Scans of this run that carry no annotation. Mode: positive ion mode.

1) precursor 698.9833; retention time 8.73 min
207.133	6
226.950	23
287.094	8
302.710	6
362.923	11
415.223	8
417.223	14
430.911	14
445.290	8
669.981	9
675.652	7
683.943	6
695.475	8
695.542	8
695.966	9
696.477	8
697.474	32
698.984	100

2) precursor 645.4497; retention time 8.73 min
133.065	5
138.171	5
165.130	7
223.136	5
233.075	86
234.079	21
333.166	5
345.203	9
361.193	12
389.232	9
578.441	5
602.931	6
641.503	8
642.486	14
643.429	100
643.487	24
643.672	5
645.459	30

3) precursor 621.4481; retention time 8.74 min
119.084	2
159.117	2
183.103	2
196.102	2
205.123	2
209.079	4
210.084	3
211.094	10
212.100	2
317.171	2
339.307	2
353.044	2
413.320	2
433.339	8
434.342	3
585.528	2
619.453	12
621.447	100

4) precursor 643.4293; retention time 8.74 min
159.127	5
191.094	4
199.158	5
203.985	4
213.169	4
217.153	4
233.075	87
234.080	9
333.166	6
333.984	4
334.174	5
361.197	8
387.205	4
545.839	4
611.406	4
640.959	9
641.487	29
643.430	100

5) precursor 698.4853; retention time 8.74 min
226.952	5
239.127	2
297.176	3
301.180	3
362.922	5
415.242	5
417.222	8
417.308	3
430.922	5
682.706	2
695.473	5
695.999	2
696.463	5
696.480	3
696.663	3
696.790	4
696.967	4
698.487	100

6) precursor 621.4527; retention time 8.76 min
109.098	2
158.960	2
165.093	2
211.096	8
212.100	2
248.242	2
341.215	3
362.244	2
412.369	3
426.311	2
433.343	10
434.353	3
519.401	2
535.973	2
617.448	2
618.454	4
619.450	9
621.452	100

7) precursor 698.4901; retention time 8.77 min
185.134	2
188.840	2
226.952	6
359.287	2
362.929	2
417.225	4
418.230	2
419.254	4
430.922	3
482.807	2
633.462	2
669.438	2
671.486	2
695.016	2
695.549	3
695.980	2
696.655	2
698.491	100

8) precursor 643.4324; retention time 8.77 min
122.068	6
129.988	7
233.077	88
233.119	6
234.082	12
325.299	5
333.171	11
335.174	5
359.219	5
360.196	6
385.227	7
559.215	6
589.764	6
621.943	6
640.485	6
640.955	7
641.488	6
643.437	100

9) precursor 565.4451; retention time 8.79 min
48.958	9
116.064	9
143.864	9
151.150	9
158.964	24
182.824	12
226.951	47
227.968	13
255.211	10
264.102	9
281.287	10
321.123	11
442.017	14
486.330	10
562.406	11
563.424	47
563.492	14
565.445	100

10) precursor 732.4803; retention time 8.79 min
99.864	9
226.950	24
265.962	12
294.944	9
362.935	16
515.374	10
570.376	10
660.453	9
687.831	9
698.490	100
698.569	15
698.990	58
699.492	37
699.995	20
706.412	10
717.981	9
729.534	31
730.532	20

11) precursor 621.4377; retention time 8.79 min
91.053	20
210.054	17
211.145	15
216.926	29
232.108	17
259.123	17
279.154	14
283.155	14
341.168	17
361.247	26
363.224	22
377.223	18
478.368	15
545.938	15
618.422	23
619.106	15
619.454	100
619.548	24

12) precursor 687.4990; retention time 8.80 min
173.153	16
231.192	17
265.959	17
401.230	33
402.236	32
429.267	15
430.907	15
431.272	27
444.316	15
545.422	16
590.419	26
676.592	15
683.965	45
684.484	36
685.137	15
685.436	100
685.498	88
685.939	18

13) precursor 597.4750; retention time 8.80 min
95.083	9
135.133	11
140.083	13
141.158	9
161.101	12
181.110	9
199.144	11
226.953	9
287.178	10
313.201	9
317.172	28
343.191	11
343.227	11
411.362	43
594.442	11
595.411	10
595.425	18
597.474	100

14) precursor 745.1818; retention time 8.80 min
197.988	14
226.952	45
262.249	19
265.962	34
321.180	15
349.226	14
469.919	15
487.268	16
544.504	17
698.990	17
709.387	47
715.803	20
741.517	22
742.171	15
742.510	30
742.545	25
743.535	74
745.183	100

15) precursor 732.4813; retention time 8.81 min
226.948	15
227.947	8
430.907	7
475.296	9
477.314	7
570.031	6
615.430	6
661.559	5
678.131	6
698.486	90
698.987	100
699.491	68
699.993	15
700.491	9
716.987	6
717.051	6
729.521	24
730.540	24

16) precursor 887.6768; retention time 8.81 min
77.896	6
216.922	9
225.128	7
226.951	8
281.139	6
327.143	6
365.133	9
410.193	6
418.975	6
419.237	7
475.326	6
632.447	7
817.528	7
866.255	6
883.661	8
885.531	7
885.594	9
887.677	100

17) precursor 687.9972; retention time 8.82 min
173.154	38
214.156	12
231.196	23
265.959	28
294.935	16
401.232	35
403.205	16
628.074	13
631.452	16
667.141	13
684.464	24
684.652	13
684.954	18
685.433	83
685.499	69
686.007	39
686.139	32
686.478	100

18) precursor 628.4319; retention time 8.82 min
197.081	10
293.700	12
311.060	10
317.170	15
323.174	10
345.203	39
346.213	13
426.958	11
469.845	12
479.319	10
564.467	10
575.490	10
599.370	10
608.052	13
619.442	9
625.461	18
626.463	13
628.437	100

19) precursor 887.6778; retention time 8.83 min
158.960	10
164.918	8
209.083	7
226.948	9
271.920	8
290.278	7
477.352	8
529.294	9
603.360	8
627.398	8
630.406	8
631.404	11
632.407	9
718.485	7
884.610	10
885.260	8
885.642	14
887.675	100

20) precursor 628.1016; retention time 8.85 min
161.132	18
189.090	15
191.193	15
199.135	15
209.086	16
224.019	16
227.962	19
331.705	15
345.202	23
347.220	23
447.277	15
574.383	20
579.384	20
596.952	17
608.159	15
625.929	19
626.472	20
628.096	100

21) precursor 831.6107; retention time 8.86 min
158.958	18
226.952	13
293.961	9
337.078	8
359.177	9
504.310	9
631.929	9
689.483	13
689.993	11
714.393	10
775.513	9
802.077	14
813.699	9
828.549	12
828.683	11
829.565	16
829.603	21
831.605	100

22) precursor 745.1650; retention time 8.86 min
150.107	15
226.948	46
265.966	24
457.307	15
485.281	62
486.298	46
489.280	32
490.386	16
613.342	16
653.911	17
709.381	21
712.462	19
712.985	19
725.501	17
741.576	45
742.531	27
743.559	36
745.169	100

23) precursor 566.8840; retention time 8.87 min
90.982	12
158.965	22
159.965	11
226.948	100
257.111	16
327.221	13
333.201	17
379.235	17
453.784	12
498.277	12
543.367	12
563.293	12
563.354	12
563.433	38
563.864	13
564.426	51
564.497	12
564.932	11

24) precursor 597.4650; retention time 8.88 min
109.124	14
129.053	12
188.073	12
211.143	14
226.954	12
291.162	13
312.389	15
317.173	18
342.235	12
389.280	12
443.340	15
564.422	12
594.417	13
594.885	13
595.052	19
595.409	27
595.915	15
597.469	100

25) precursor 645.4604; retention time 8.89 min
211.126	6
233.075	10
315.155	9
333.163	12
334.171	8
335.175	9
359.200	9
361.195	8
365.139	7
460.771	7
553.374	6
575.502	8
576.493	14
576.752	6
578.506	8
642.746	7
643.453	14
645.460	100

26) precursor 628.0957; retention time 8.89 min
125.097	6
179.102	7
211.092	15
213.116	8
217.088	7
258.891	6
263.112	7
313.131	7
347.203	7
392.989	7
604.074	7
608.668	8
624.460	14
624.920	7
624.980	8
625.467	15
626.459	7
628.096	100

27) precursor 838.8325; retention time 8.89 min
129.987	29
158.962	58
193.078	18
226.949	100
265.963	29
294.947	23
307.147	23
316.002	16
319.188	16
329.206	16
362.918	40
430.915	25
585.339	25
803.884	28
806.537	16
835.552	16
836.080	16
836.600	34

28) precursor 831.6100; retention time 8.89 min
173.151	15
226.948	30
254.098	18
282.948	15
353.229	14
568.686	15
689.471	16
698.485	22
752.546	15
797.420	15
827.656	27
828.612	18
828.656	29
829.043	15
829.222	17
829.565	39
829.887	17
831.600	100

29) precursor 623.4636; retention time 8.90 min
49.950	8
97.098	8
121.097	13
133.099	13
147.117	8
157.106	8
161.137	13
199.149	13
211.094	100
212.098	10
226.946	10
316.304	8
395.369	20
396.372	22
620.463	10
621.441	10
621.498	11
623.464	53

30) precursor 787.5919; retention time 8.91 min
158.959	14
186.067	11
223.139	11
226.954	29
267.089	11
501.271	15
503.286	12
529.318	11
531.295	15
685.472	11
755.510	12
783.714	15
784.363	13
784.561	17
784.855	11
785.546	24
785.621	15
787.587	100

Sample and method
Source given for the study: Homo sapiens
Acquired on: maXis
Study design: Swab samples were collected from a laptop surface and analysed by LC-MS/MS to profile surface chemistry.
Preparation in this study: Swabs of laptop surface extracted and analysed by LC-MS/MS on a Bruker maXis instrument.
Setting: laptop surface
Material: laptop surface swab
Dataset: laptop v3
Keywords: Laptop
